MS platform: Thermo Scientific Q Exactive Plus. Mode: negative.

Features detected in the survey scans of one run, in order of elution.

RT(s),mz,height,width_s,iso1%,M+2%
326,427.0445,1.2e5,3,25,19
326,412.0973,1.1e5,3,17,-
326,215.0827,8.3e4,4,17,-
327,179.0462,2.7e5,3,9,-
327,165.0193,9.2e5,4,-,-
327,408.1775,1.0e5,3,19,-
327,286.1773,8.4e4,9,16,-
328,201.0769,1.6e5,4,10,-
329,261.0882,5.2e5,3,13,-
329,1025.3598,8.1e4,2,91,-
329,241.1195,8.6e5,3,12,-
329,197.0431,1.8e5,6,9,-
329,214.0334,1.0e5,6,-,-
330,362.1642,1.1e5,3,19,-
330,217.0983,3.5e5,4,13,-
330,321.1092,9.1e4,4,21,-
331,159.0663,5.1e5,6,-,-
331,165.0556,2.8e5,7,-,-
331,468.2198,2.5e5,6,20,-
331,181.0144,9.1e4,4,-,-
332,318.1095,1.8e5,3,12,-
332,131.0713,1.8e5,12,-,-
332,431.2136,8.3e4,7,-,-
333,344.1826,5.7e5,4,15,-
333,165.0556,5.3e5,2,9,-
333,332.1253,2.3e5,3,15,-
333,343.1986,1.2e5,7,14,-
334,263.1402,8.9e4,4,19,-
335,266.0671,1.5e5,4,17,-
335,159.0663,9.7e5,5,7,-
335,429.1301,1.2e5,3,26,-
336,243.1714,5.7e5,4,12,-
336,331.1308,3.8e5,3,15,3
337,267.1291,2.5e5,3,-,-
337,316.1878,1.3e5,3,13,-
337,275.1039,4.7e5,4,14,-
337,286.1774,9.4e4,4,12,-
338,358.1985,2.3e5,5,19,-
338,236.0930,3.2e5,3,11,-
338,150.0560,1.2e5,5,7,-
339,203.0926,1.5e5,3,-,-
339,111.0815,1.5e5,4,10,-
340,211.0249,9.2e4,3,12,-
341,146.9660,4.1e5,15,-,-
341,305.0702,2.9e5,3,14,3
341,233.0068,2.7e5,3,12,-
341,249.9970,2.0e5,3,7,-
341,353.0280,1.1e5,2,14,-
341,310.9497,9.7e4,3,11,16
341,261.1245,9.5e5,30,15,-
341,202.1086,8.8e4,3,12,-
342,391.1373,1.8e5,3,17,-
342,353.1455,1.1e5,3,17,-
343,230.1029,5.0e5,4,8,-
343,146.9660,3.8e5,6,-,-
343,300.1930,1.4e5,5,16,-
344,375.2137,1.3e5,9,20,-
344,179.0351,1.0e6,4,10,-
344,267.1351,8.7e4,4,-,-
345,275.1436,1.3e5,3,13,-
345,375.1085,3.3e5,3,22,-
345,392.0987,2.7e5,3,22,-
345,206.0459,1.8e5,3,-,-
345,188.0354,1.8e5,4,11,-
345,287.0522,1.1e5,4,11,-
345,329.1031,1.1e5,3,22,-
345,362.1642,9.6e4,3,20,11
345,250.1086,8.9e4,3,14,-
345,164.0354,8.7e4,4,-,-
345,108.0453,8.2e4,4,-,-
346,248.0963,8.7e4,4,13,-
348,241.1196,5.7e5,3,12,-
349,344.1828,8.1e5,3,14,2
349,230.1399,1.0e5,3,14,-
349,264.0914,1.1e5,4,11,-
351,279.1087,1.8e5,3,13,8
351,332.1255,8.7e4,3,-,-
351,377.1245,8.9e4,3,24,-
352,146.9660,3.9e5,6,-,-
352,475.2399,1.0e5,8,21,-
352,631.8054,8.2e4,3,53,-
354,137.0245,5.9e5,4,7,-
354,93.0346,8.4e4,5,-,-
354,209.0458,2.0e5,3,10,-
355,376.1543,1.4e5,4,18,5
355,208.0110,8.1e4,4,-,-
355,438.1267,5.0e5,3,18,3
355,375.1311,3.1e5,3,16,-
355,255.0887,2.0e5,3,13,-
356,204.0701,6.5e5,4,8,4
358,301.1770,2.4e5,4,17,-
358,232.0594,1.6e5,8,25,-
358,256.0651,1.3e5,3,12,-
358,331.1301,8.0e4,3,19,-
359,107.0502,4.7e5,3,6,-
359,151.0401,3.5e5,3,9,-
359,187.0072,2.6e5,26,-,-
359,261.1344,2.0e5,4,12,-
359,308.0777,1.8e5,3,14,-
359,333.1346,1.6e5,3,21,-
359,220.0617,1.5e5,3,13,-
360,331.1765,6.1e5,3,17,3
360,353.1583,2.5e5,3,15,-
360,370.1872,2.0e5,3,20,-
360,571.3489,1.9e5,2,31,-
360,321.1476,1.7e5,3,18,35
360,241.1086,1.3e5,3,13,-
360,431.1925,9.2e4,3,21,-
360,229.0984,5.9e5,4,-,-
360,178.0875,8.8e4,4,-,-
360,327.1353,8.7e4,3,16,-
361,427.1910,2.4e5,3,20,-
362,243.1715,5.6e5,4,13,-
362,243.0810,4.5e5,3,11,4
362,146.9660,4.3e5,9,-,-
363,1046.3667,2.1e5,3,91,-
363,222.0774,1.8e5,6,12,-
364,287.1040,7.9e4,3,17,-
364,146.9660,4.3e5,13,-,-
365,371.2301,9.2e4,3,16,-
366,397.1717,1.0e5,3,17,-
367,241.1196,6.2e5,4,12,-
367,345.2108,1.3e5,6,23,6
368,236.0930,1.1e5,4,16,-
368,199.0589,9.1e4,8,9,-
369,217.1082,4.9e5,3,11,-
369,386.1611,8.2e4,3,24,-
370,293.1509,9.5e4,3,15,-
371,473.2242,1.3e5,3,24,-
371,519.2662,1.2e5,8,22,-
372,163.0402,3.7e5,17,-,-
372,197.8081,8.4e4,4,-,-
372,277.1560,2.0e5,4,17,-
373,300.1355,7.9e5,10,18,2
373,299.1503,5.1e5,4,16,-
373,362.1460,2.9e5,4,18,6
374,221.0458,3.9e5,3,11,-
374,222.0233,9.2e4,3,-,-
376,372.2142,8.6e4,3,18,-
377,146.9660,4.3e5,2,-,-
378,293.0993,1.3e5,3,11,-
379,186.1138,1.0e5,4,11,-
380,377.1357,1.1e5,3,23,-
381,299.0927,5.4e5,3,17,2
381,329.1034,2.4e5,3,16,-
381,392.0991,1.7e5,3,21,-
381,311.0929,1.6e5,3,16,-
381,323.1350,2.6e5,3,14,-
381,352.1307,9.2e4,3,29,-
382,159.0664,4.7e5,3,-,-
382,146.9660,4.4e5,9,-,-
382,331.1189,2.4e5,3,17,-
383,146.0612,1.2e5,3,-,-
384,372.2140,9.9e4,3,17,-
384,239.0055,9.6e4,4,-,-
384,230.1399,1.5e5,3,12,-
384,171.0665,9.0e4,10,-,-
385,229.1446,4.4e5,4,13,4
385,271.9848,1.6e5,4,8,-
385,107.0501,8.2e4,5,-,-
386,378.1672,7.9e4,3,-,-
386,441.1979,9.0e4,3,21,-
387,112.9856,7.8e5,173,-,-
388,206.0824,2.3e5,4,12,-
388,563.2922,9.8e4,8,-,-
389,517.2506,2.2e5,3,25,4
389,330.2038,9.9e4,4,17,-
389,362.1646,8.6e4,3,19,-
390,357.2146,1.0e5,6,20,-
391,212.0931,6.0e5,3,10,-
391,358.1986,4.8e5,3,15,-
391,293.0994,2.2e5,3,10,-
391,379.1797,2.7e5,4,20,-
392,130.0874,5.0e5,6,6,-
392,201.1134,2.4e5,5,11,-
392,253.1084,1.1e5,4,15,-
392,240.0855,9.1e4,4,-,-
393,179.0351,1.1e5,5,11,-
393,115.0764,4.8e5,3,6,-
393,348.0950,3.2e5,3,14,-
393,331.1049,2.8e5,3,16,-
393,335.1535,1.5e5,3,17,-
393,244.0439,9.9e4,4,-,-
393,227.0539,9.8e4,4,10,-
394,243.1238,7.8e5,3,13,-
394,163.0401,5.3e5,4,9,-
394,372.2140,8.8e4,3,24,-
394,215.0927,2.2e5,7,11,-
395,245.1396,1.9e5,9,15,-
395,331.1191,1.0e5,3,18,-
395,394.1144,8.4e4,3,18,-
395,264.0879,8.2e4,3,12,-
396,300.1930,1.5e5,3,14,-
396,229.1559,1.8e5,4,11,-
396,247.1189,1.3e5,3,12,-
398,289.0833,1.3e5,3,17,-
398,229.1448,1.2e5,4,14,-
399,261.1347,1.9e5,3,14,-
399,135.0453,1.7e5,4,8,-
399,186.1138,1.1e5,4,-,-
